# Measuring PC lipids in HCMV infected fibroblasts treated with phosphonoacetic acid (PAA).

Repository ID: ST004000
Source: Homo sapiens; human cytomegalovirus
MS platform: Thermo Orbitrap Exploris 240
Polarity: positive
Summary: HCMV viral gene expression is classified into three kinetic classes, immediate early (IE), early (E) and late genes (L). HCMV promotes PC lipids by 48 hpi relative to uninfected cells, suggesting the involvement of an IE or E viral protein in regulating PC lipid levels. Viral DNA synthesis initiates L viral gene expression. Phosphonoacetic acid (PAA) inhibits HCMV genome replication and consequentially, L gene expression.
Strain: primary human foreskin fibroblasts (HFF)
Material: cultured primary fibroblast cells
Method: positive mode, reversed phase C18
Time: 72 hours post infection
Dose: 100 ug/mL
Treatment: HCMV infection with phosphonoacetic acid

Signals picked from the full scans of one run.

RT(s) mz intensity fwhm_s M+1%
521 656.5958 4.2e5 5 68
521 721.7180 4.0e5 7 55
521 693.6866 3.4e5 5 -
521 603.5346 2.8e5 7 -
521 939.8334 2.8e5 5 57
521 911.8027 2.0e5 3 -
521 820.7023 1.8e5 4 -
521 698.2547 1.5e5 41 -
521 708.7021 1.4e5 6 -
521 925.8177 1.3e5 4 -
521 701.4095 1.3e5 18 -
521 678.6504 1.0e5 4 -
522 704.6185 6.2e5 5 52
522 667.5271 6.0e5 5 40
522 746.6658 5.9e5 6 66
522 730.6138 3.6e5 5 -
522 732.6494 3.6e5 6 42
522 718.6341 3.3e5 6 45
522 876.6688 2.5e5 4 54
522 897.7863 2.5e5 5 41
522 649.5172 1.7e5 4 -
522 1000.6199 1.2e5 12 -
522 550.4101 9.7e4 35 -
522 431.2375 8.4e4 21 -
522 686.4389 7.2e4 12 -
523 644.5613 3.3e5 5 38
523 683.5012 2.4e5 5 -
523 684.6507 1.9e5 5 -
523 654.6188 1.3e5 6 -
523 916.6778 1.2e5 27 -
523 728.6552 9.9e4 6 -
523 206.1903 8.3e4 24 -
523 591.4366 8.0e4 11 -
523 549.2405 6.3e4 8 -
523 850.6673 5.7e5 12 -
523 672.6287 2.9e5 8 48
523 836.6688 2.6e5 7 -
523 828.5844 1.3e5 6 -
523 787.6373 9.7e4 12 -
523 423.3259 8.7e4 11 -
523 341.3051 8.7e4 5 -
524 874.6531 5.3e5 21 51
524 548.5035 3.7e5 5 35
524 806.6033 3.3e5 9 -
524 914.6604 9.2e4 5 -
525 892.6795 5.9e5 13 -
525 896.6372 2.0e5 25 78
525 1002.7815 1.9e5 5 -
525 626.5717 1.1e5 8 -
525 240.2320 7.7e4 9 -
525 640.6619 6.3e4 9 -
526 851.6709 2.5e5 14 -
526 439.4619 1.2e5 30 -
526 772.5864 9.8e4 13 -
527 853.6542 3.7e5 11 -
527 660.6303 3.6e5 5 41
527 706.6126 3.2e5 5 -
527 989.6312 1.5e5 7 -
527 458.4203 1.1e5 14 -
527 642.6181 1.1e5 7 -
527 1058.6351 1.0e5 11 -
528 824.6142 3.0e5 7 63
528 838.1836 2.6e5 12 -
528 905.6688 2.0e5 12 59
528 900.6686 1.6e5 28 -
528 1245.6062 1.5e5 8 -
529 827.6712 4.0e5 15 -
529 834.6379 3.7e5 5 -
529 893.6827 3.5e5 16 -
529 895.6415 1.7e5 6 -
529 248.0255 1.2e5 11 -
529 856.6190 9.7e4 4 -
529 779.5931 8.6e4 13 -
530 695.7018 7.1e5 5 47
530 681.6864 7.0e5 5 53
530 863.6978 5.9e5 13 40
530 1034.8714 3.4e5 5 62
530 1109.6316 3.2e5 11 65
530 922.6581 2.9e5 12 -
530 918.6943 1.9e5 20 66
530 880.6766 1.2e5 15 -
530 967.6403 1.2e5 9 -
530 251.1640 8.8e4 10 -
530 832.6196 7.8e4 11 -
531 666.6510 4.2e5 5 -
531 850.6303 3.3e5 6 56
531 826.7135 2.9e5 6 -
531 848.6951 2.2e5 5 -
531 610.1841 1.7e5 13 -
531 684.6136 1.3e5 8 -
531 999.6731 1.3e5 18 -
531 1246.6104 1.2e5 8 -
531 611.1843 1.2e5 25 -
531 935.6498 1.2e5 13 -
531 1031.6160 9.9e4 13 -
531 610.6245 9.7e4 37 -
532 826.6674 5.5e5 23 -
532 642.5661 2.8e5 6 -
532 555.5342 2.1e5 5 -
532 577.5170 1.5e5 4 -
533 810.6367 2.7e5 10 57
533 923.6609 1.6e5 13 -
533 313.2739 1.3e5 10 -
534 1296.2495 4.4e5 4 120
534 763.7287 3.7e5 7 68
534 806.5852 3.2e5 5 -
534 612.6073 2.1e5 5 -
534 906.2592 1.5e5 30 -
534 590.4776 1.4e5 13 -
534 635.5014 1.2e5 4 -
534 567.5734 1.1e5 25 -
534 785.5900 1.0e5 12 -
535 614.5716 6.4e5 6 32
535 698.6655 4.1e5 6 48
535 656.6186 3.9e5 6 50
535 857.6824 1.3e5 13 -
536 579.5343 4.8e5 6 49
536 619.5267 3.6e5 7 50
536 684.6479 1.6e5 10 -
536 671.6367 9.8e4 6 -
537 852.6471 2.8e5 8 -
537 419.3156 1.1e5 26 -
537 422.3265 9.8e4 33 -
537 894.6194 8.9e4 12 -
538 856.6786 2.5e5 13 -
538 579.5824 2.0e5 6 -
538 603.5333 1.8e5 5 -
538 226.1994 8.4e4 5 -
538 686.4388 8.2e4 12 -
538 384.3472 6.5e4 17 -
539 581.5503 2.7e5 5 -
539 878.6645 1.8e5 6 -
539 562.4017 1.1e5 19 -
539 705.4199 7.2e4 19 -
539 536.1652 6.6e4 13 -
540 748.6814 5.3e5 5 51
540 669.5427 4.4e5 6 55
540 706.6343 3.9e5 6 -
540 720.6501 3.2e5 7 60
540 707.6380 3.0e5 5 -
540 606.6188 2.6e5 6 -
540 646.5765 1.4e5 12 -
540 685.5170 1.3e5 4 -
540 777.6559 1.1e5 25 -
540 518.3838 1.1e5 29 -
540 944.7108 8.4e4 4 -
540 897.6389 8.3e4 16 -
540 206.1903 7.5e4 53 -
541 696.6500 5.8e5 6 49
541 710.6658 5.1e5 6 50
541 656.6344 5.0e5 5 55
541 775.7650 4.7e5 5 58
541 696.6263 3.5e5 5 70
541 761.7493 2.9e5 5 -
541 895.6975 2.9e5 25 -
541 668.6547 2.5e5 6 44
541 661.5168 2.5e5 6 47
541 734.6655 2.2e5 7 -
541 339.2893 1.9e5 8 -
541 341.3050 1.9e5 9 -
541 1035.8206 1.4e5 4 -
541 890.6616 8.0e4 11 -
541 720.5543 7.9e4 12 -
541 225.2092 6.9e4 19 -
542 605.5500 3.3e5 6 54
542 747.7340 2.4e5 5 62
542 733.7186 2.1e5 6 47
542 746.6660 1.1e5 6 -
542 629.5508 1.0e5 14 -
542 839.6362 7.8e4 8 -
542 788.5451 6.7e4 12 -
543 632.6337 7.9e5 5 41
543 733.7544 3.1e5 5 46
543 719.7384 2.3e5 4 56
543 690.6034 2.0e5 6 63
543 732.6501 1.0e5 8 -
543 882.6941 9.3e4 15 -
543 640.6623 7.9e4 14 -
543 718.5373 7.0e4 7 -
543 496.4201 6.9e4 11 -
543 712.4862 6.5e4 17 -
543 324.2467 6.5e4 13 -
543 306.2766 6.2e4 4 -
544 840.7289 7.7e5 5 -
544 737.7495 7.5e5 5 49
544 802.6677 5.8e5 17 55
544 894.6943 5.6e5 24 -
544 723.7333 4.8e5 5 51
544 786.6366 4.3e5 7 51
544 709.7180 3.4e5 5 47
544 672.6265 2.2e5 5 -
544 808.6190 2.0e5 7 -
544 899.8015 1.9e5 3 -
544 752.7681 1.5e5 3 -
544 814.5581 1.2e5 26 -
544 774.6970 1.1e5 4 -
544 695.5583 1.0e5 6 -
544 624.2359 9.7e4 43 -
544 492.8836 8.4e4 18 -
544 1048.8884 8.3e4 4 -
544 614.5349 7.7e4 10 -
544 520.4358 6.8e4 14 -
545 658.6103 5.1e5 5 51
545 695.7021 2.2e5 4 -
545 941.8486 1.4e5 4 -
545 680.6659 1.1e5 4 -
546 844.6788 7.2e5 17 -
546 829.7157 3.4e5 14 62
546 607.5656 1.0e5 4 -
546 688.6233 7.7e4 7 -
547 722.6657 1.3e5 8 -
547 708.6284 1.2e5 5 -
547 306.2902 6.7e4 8 -
548 666.6030 4.4e5 8 43
548 644.6336 4.1e5 5 58
548 763.7651 3.6e5 5 60
548 812.6526 3.5e5 7 41
548 684.6282 2.6e5 9 -
548 415.2725 2.6e5 34 -
548 671.5583 2.0e5 8 38
548 846.6809 1.3e5 23 -
548 654.6779 7.8e4 14 -
548 278.2455 7.2e4 17 -
548 577.4207 7.0e4 12 -
548 559.4934 6.6e4 13 -
548 808.6566 6.3e4 9 -
549 750.6979 2.0e5 7 56
549 708.6502 1.7e5 10 52
549 621.6290 1.3e5 4 -
549 736.6811 1.2e5 4 44
549 678.6028 9.2e4 6 -
549 624.8470 6.4e4 11 -
549 306.2768 6.8e4 8 -
550 845.6822 4.3e5 19 -
550 828.6831 4.1e5 19 45
550 852.6833 4.0e5 22 64
550 685.6318 1.6e5 8 30
550 311.2344 6.3e4 19 -
550 531.4622 6.1e4 7 -
551 649.5920 1.8e5 5 -
551 876.6850 1.3e5 29 -
551 611.1844 9.9e4 17 -
551 550.4099 9.9e4 6 -
551 424.8968 9.1e4 61 -
551 1028.6513 8.9e4 12 57
552 906.2589 8.0e5 5 84
552 1030.8045 1.2e5 8 -
552 840.5733 9.1e4 6 -
552 530.4203 6.4e4 17 -
553 902.6937 1.2e5 8 -
553 1075.7133 1.0e5 17 -
553 945.7142 8.3e4 4 -
553 863.6980 7.0e4 8 -
554 874.6256 2.0e5 4 45
554 468.3890 6.6e4 20 -
555 852.6455 4.8e5 7 67
556 878.6994 3.7e5 18 71
556 625.6437 2.0e5 42 -
556 944.7100 1.3e5 13 -
556 862.6474 9.5e4 11 66
556 313.1434 6.2e4 20 -
557 856.6783 6.3e5 7 58
557 920.7099 5.1e5 18 -
557 878.6612 2.4e5 7 48
557 277.1797 1.3e5 71 -
557 526.4310 1.1e5 14 -
557 213.2042 8.2e4 67 -
557 590.4781 7.8e4 27 -
557 818.5893 6.7e4 18 -
557 642.5665 6.4e4 26 -
558 1322.2641 6.6e5 4 100
558 688.6003 6.4e5 6 64
558 1300.2821 3.7e5 4 89
558 765.7442 3.4e5 6 69
558 614.6231 2.1e5 4 -
558 808.6027 2.1e5 4 -
558 1056.8203 1.6e5 10 63
558 946.7246 1.1e5 43 -
558 850.6101 7.9e4 34 -
558 251.1642 6.8e4 14 -
558 824.6807 6.6e4 12 -
558 249.1850 6.3e4 21 -
559 896.7098 6.9e5 19 58
559 843.7312 5.7e5 14 -
559 845.7375 1.1e5 8 -
559 476.9065 6.7e4 10 -
559 668.6939 6.7e4 15 -
560 763.7651 6.7e5 4 45
560 921.7134 3.3e5 14 -
560 822.6730 2.9e5 17 -
560 714.6161 1.5e5 5 -
560 865.7127 1.1e5 15 -
560 679.4299 1.1e5 5 -
560 221.1172 8.6e4 15 -
560 904.7143 7.8e4 15 -
560 727.5052 6.7e4 23 -
561 698.6424 7.8e5 5 56
561 749.7495 4.9e5 5 56
561 735.7339 3.8e5 5 40
561 720.6977 2.8e5 5 -
561 670.5974 1.6e5 8 -
562 844.7343 2.9e5 13 -
562 692.6185 1.5e5 5 -
562 547.4185 6.4e4 14 -
562 626.2819 6.2e4 13 -
563 642.6029 5.9e5 5 46
563 885.7135 1.1e5 12 -
563 663.5323 9.6e4 4 -
563 880.6778 9.4e4 4 63
564 607.5659 5.9e5 5 44
564 726.6972 5.0e5 6 47
564 684.6499 4.9e5 5 53
564 647.5585 4.6e5 5 41
564 698.6659 3.2e5 5 42
564 712.6816 2.2e5 5 55
564 823.6767 1.7e5 17 -
564 855.7029 1.3e5 26 -
564 341.3051 7.6e4 7 -
564 875.6567 7.5e4 13 -
564 669.6191 7.4e4 8 -
564 740.6760 7.3e4 5 -
564 674.6078 6.6e4 11 -
565 703.5743 7.6e4 23 -
566 721.7540 1.9e5 7 -
566 884.7101 1.8e5 18 -
566 702.6604 8.0e4 15 -
566 701.4098 6.7e4 6 -
567 652.6585 6.4e5 5 61
567 634.6495 6.0e5 6 66
567 735.7697 2.9e5 5 41
567 668.6187 1.3e5 6 -
567 550.4100 1.1e5 10 -
567 674.6426 1.0e5 4 -
567 752.7128 9.1e4 5 -
567 379.9162 8.5e4 25 -
567 577.4209 8.4e4 40 -
568 278.2455 7.3e4 8 -
568 718.5373 6.4e4 10 -
569 367.3360 2.5e5 5 -
569 684.6293 1.4e5 6 -
569 726.6764 1.3e5 5 74
569 768.7236 1.3e5 5 -
569 689.5843 9.9e4 7 -
569 586.5040 6.5e4 9 -
569 1075.7131 6.3e4 23 -
570 660.6652 2.0e5 6 -
570 783.5717 8.3e4 52 -
570 612.1828 7.0e4 25 -
570 515.8908 6.5e4 12 -
571 690.5879 7.2e4 5 -
571 699.2558 6.9e4 8 -
571 318.2443 6.2e4 10 -
572 980.2776 8.2e5 4 72
572 664.6598 6.9e5 4 39
572 831.7024 2.4e5 17 -
572 765.7805 2.3e5 6 45
572 854.6988 2.0e5 19 -
572 646.6497 1.9e5 9 60
572 385.3467 1.6e5 10 -
572 881.7185 1.6e5 8 -
572 686.6416 1.3e5 6 -
572 778.7289 1.0e5 5 -
572 687.6456 1.0e5 4 -
572 324.2467 8.9e4 18 -
572 238.1671 6.7e4 14 -
572 736.6814 6.6e4 5 -
572 355.0699 6.5e4 21 -
572 300.0722 6.4e4 31 -
573 694.6343 1.1e5 8 66
573 814.5589 8.0e4 11 -
574 804.6839 1.3e5 13 50
574 840.6831 1.1e5 8 -
575 1058.8363 1.2e5 7 -
575 846.6943 1.1e5 20 51
575 906.2595 8.3e4 36 -
575 582.8623 8.2e4 57 -
576 922.7254 3.9e5 27 -
576 856.7146 2.0e5 20 -
576 874.7167 1.9e5 14 -
576 790.6229 9.5e4 12 -
576 832.7062 8.6e4 23 -
576 591.4365 7.1e4 18 -
576 517.4462 6.2e4 31 -
576 830.6992 3.6e5 19 -
577 647.4586 4.1e5 6 49
577 1059.8397 8.7e4 5 -
577 835.2397 8.6e4 22 -
577 836.5421 8.1e4 13 -
577 369.3518 7.6e4 19 -
578 700.2529 7.0e4 14 -
578 266.2225 6.2e4 16 -
579 540.4468 6.5e4 10 -
579 485.4671 6.4e4 19 -
580 858.6938 3.2e5 6 73
580 880.6772 1.6e5 6 -
580 512.4154 6.8e4 18 -
581 443.2194 7.5e4 22 -
581 560.8712 7.2e4 13 -
582 880.7145 1.7e5 16 -
582 356.9092 6.7e4 33 -
